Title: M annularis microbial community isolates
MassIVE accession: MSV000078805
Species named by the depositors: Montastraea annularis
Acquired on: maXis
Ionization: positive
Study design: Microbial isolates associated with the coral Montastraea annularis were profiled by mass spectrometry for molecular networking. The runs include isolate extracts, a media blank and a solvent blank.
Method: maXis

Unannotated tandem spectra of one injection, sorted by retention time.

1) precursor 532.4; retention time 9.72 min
532.4   100
519.0   28
496.3   36
490.8   30
483.8   32
471.2   31
402.8   27
387.9   29
372.2   41
362.8   31
336.8   27
249.2   32
246.5   27
218.9   31

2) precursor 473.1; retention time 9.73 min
473.1   55
471.3   56
471.2   30
471.1   100
446.2   39
415.8   31
343.4   39
338.9   38
285.9   36
234.0   31
221.3   30
172.1   42
155.6   29
149.0   31

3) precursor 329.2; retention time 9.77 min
329.2   100
301.9   33
297.1   31
295.1   23
288.4   23
287.3   24
286.3   30
286.1   26
285.3   25
283.9   33
273.9   25
268.3   23
154.4   35
101.1   36

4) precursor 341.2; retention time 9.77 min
341.4   75
341.2   72
339.1   56
325.2   72
324.2   65
318.2   84
312.9   60
297.1   63
251.1   63
226.6   68
213.1   63
197.1   96
184.2   100
119.1   100

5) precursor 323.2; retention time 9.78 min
323.3   51
309.1   43
303.3   89
298.9   52
285.3   100
278.2   51
274.6   55
272.9   44
270.9   38
254.2   43
250.9   36
239.2   32
225.0   43
184.9   63

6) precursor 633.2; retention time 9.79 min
633.4   46
633.2   100
631.4   31
630.3   17
629.5   20
538.8   18
418.1   19
346.3   17
329.3   21
329.2   22
227.0   28
224.9   17
185.1   20
149.1   19

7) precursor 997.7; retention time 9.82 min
997.8   65
997.7   100
995.4   59
936.4   65
888.7   49
847.1   55
802.9   50
758.6   50
716.3   51
712.7   52
710.5   59
618.8   51
378.3   48
289.1   55

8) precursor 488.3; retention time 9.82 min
488.3   100
486.4   39
485.4   41
485.3   44
464.9   35
455.4   51
442.2   45
402.2   40
382.8   44
378.9   37
376.8   37
367.9   42
313.3   50
228.0   39

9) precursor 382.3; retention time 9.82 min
377.3   52
359.3   40
341.3   48
341.2   100
338.2   52
324.4   49
324.3   43
323.2   44
321.2   34
314.9   47
313.9   41
307.9   42
295.2   34
201.1   47

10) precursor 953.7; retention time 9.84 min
953.7   100
944.7   24
859.7   22
856.6   26
779.9   27
767.7   21
729.2   23
711.7   30
703.8   23
687.2   26
463.2   24
317.2   25
292.0   24
135.0   20

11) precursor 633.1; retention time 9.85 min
633.4   43
633.4   66
633.3   53
631.4   100
631.3   43
598.9   41
545.9   43
491.3   43
470.9   47
449.8   47
418.8   43
403.1   48
390.9   41
349.8   54

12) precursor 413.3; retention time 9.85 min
390.0   36
373.3   42
371.2   46
367.4   41
364.9   42
359.2   43
343.3   100
341.2   45
305.4   39
288.2   42
280.9   50
221.1   59
212.9   38
124.0   52

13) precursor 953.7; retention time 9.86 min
953.7   100
918.1   25
888.2   26
882.7   32
874.1   31
854.7   26
843.3   35
843.1   32
822.2   26
822.2   27
813.0   25
812.4   25
788.5   30
787.5   33

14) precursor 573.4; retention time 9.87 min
573.5   49
573.4   100
573.4   74
571.5   46
552.8   51
546.9   54
545.2   66
462.8   46
444.2   52
441.8   61
366.3   52
364.8   45
288.9   48
162.0   48

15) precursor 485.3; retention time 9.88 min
482.8   67
452.3   67
442.2   100
438.9   78
419.2   72
404.8   76
402.8   69
392.8   72
384.2   74
365.1   66
357.1   74
302.9   71
284.9   72
163.1   69

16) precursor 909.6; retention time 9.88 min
909.6   100
838.3   20
810.4   23
801.7   25
733.8   25
723.2   23
667.2   26
647.7   21
636.3   23
522.8   21
519.3   21
344.9   26
243.9   20
243.7   25

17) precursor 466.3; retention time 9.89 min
466.3   100
463.8   34
454.7   33
440.9   31
428.8   33
419.2   36
385.2   40
368.9   30
367.3   42
353.2   33
333.0   37
321.4   40
222.9   30
175.0   38

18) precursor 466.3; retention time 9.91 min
466.5   26
466.3   100
464.3   26
462.2   23
461.6   25
419.2   24
389.8   22
381.2   26
363.8   23
351.2   22
306.1   21
266.0   26
251.2   22
212.2   21

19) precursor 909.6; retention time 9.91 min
909.7   16
909.6   100
906.8   17
850.3   17
740.5   15
714.3   17
699.2   17
694.7   21
649.1   17
620.7   19
550.8   17
488.8   18
482.8   19
341.3   19

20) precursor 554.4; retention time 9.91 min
554.5   23
554.4   100
552.6   26
552.4   25
551.8   33
531.8   34
507.8   28
490.8   24
482.8   24
454.0   29
418.9   26
416.9   28
353.9   29
173.2   28

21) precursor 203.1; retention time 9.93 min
198.1   100
188.1   79
183.0   74
178.6   79
173.1   62
159.1   67
156.0   29
149.3   90
143.0   60
141.9   84
125.0   71

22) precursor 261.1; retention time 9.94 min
261.1   100
259.1   19
246.1   15
228.7   12
227.0   21
223.0   18
221.9   13
199.1   24
191.0   24
183.4   18
174.0   19
126.0   23

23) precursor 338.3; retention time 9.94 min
338.3   20
338.3   100
338.1   10
309.9   11
307.2   22
290.9   7
272.9   10
268.2   12
266.2   11
252.9   14
219.5   8
161.1   16
134.1   13
126.0   21

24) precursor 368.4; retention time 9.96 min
368.5   42
368.4   100
366.3   37
366.1   36
359.3   40
342.2   39
341.2   35
324.4   42
308.0   26
302.9   30
295.2   27
291.2   33
220.9   34
201.0   55

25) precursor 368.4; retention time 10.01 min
368.5   12
368.4   100
368.2   13
368.2   15
331.2   15
329.2   20
322.8   16
314.8   13
301.2   14
296.1   14
233.2   12
229.2   17
189.0   18
184.9   15

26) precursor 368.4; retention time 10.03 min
368.5   29
368.4   100
368.2   27
368.1   35
342.9   26
341.2   29
307.0   32
305.0   27
270.9   29
264.8   27
242.8   27
226.9   29
213.7   31
167.1   31

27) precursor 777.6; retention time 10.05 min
777.6   100
722.7   25
679.8   20
664.8   20
656.7   18
646.7   19
641.7   21
626.7   19
596.8   20
454.0   19
432.8   20
412.8   20
319.9   23
221.1   27

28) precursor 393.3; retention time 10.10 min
393.3   60
393.2   36
391.2   30
367.2   31
345.2   33
266.3   29
240.9   29
239.9   38
167.0   36
151.0   28
151.0   33
149.0   100
121.0   34
107.1   29

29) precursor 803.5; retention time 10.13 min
733.5   20
692.7   23
624.7   24
555.8   23
508.2   22
436.8   22
414.3   100
413.3   92
330.9   20
301.1   22
273.2   23
226.9   21
189.0   22
157.1   22

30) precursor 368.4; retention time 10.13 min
368.4   100
368.2   41
360.7   31
325.3   27
323.2   27
322.8   32
313.3   30
301.0   28
293.1   23
256.8   30
220.9   33
202.6   31
160.5   27
156.2   25
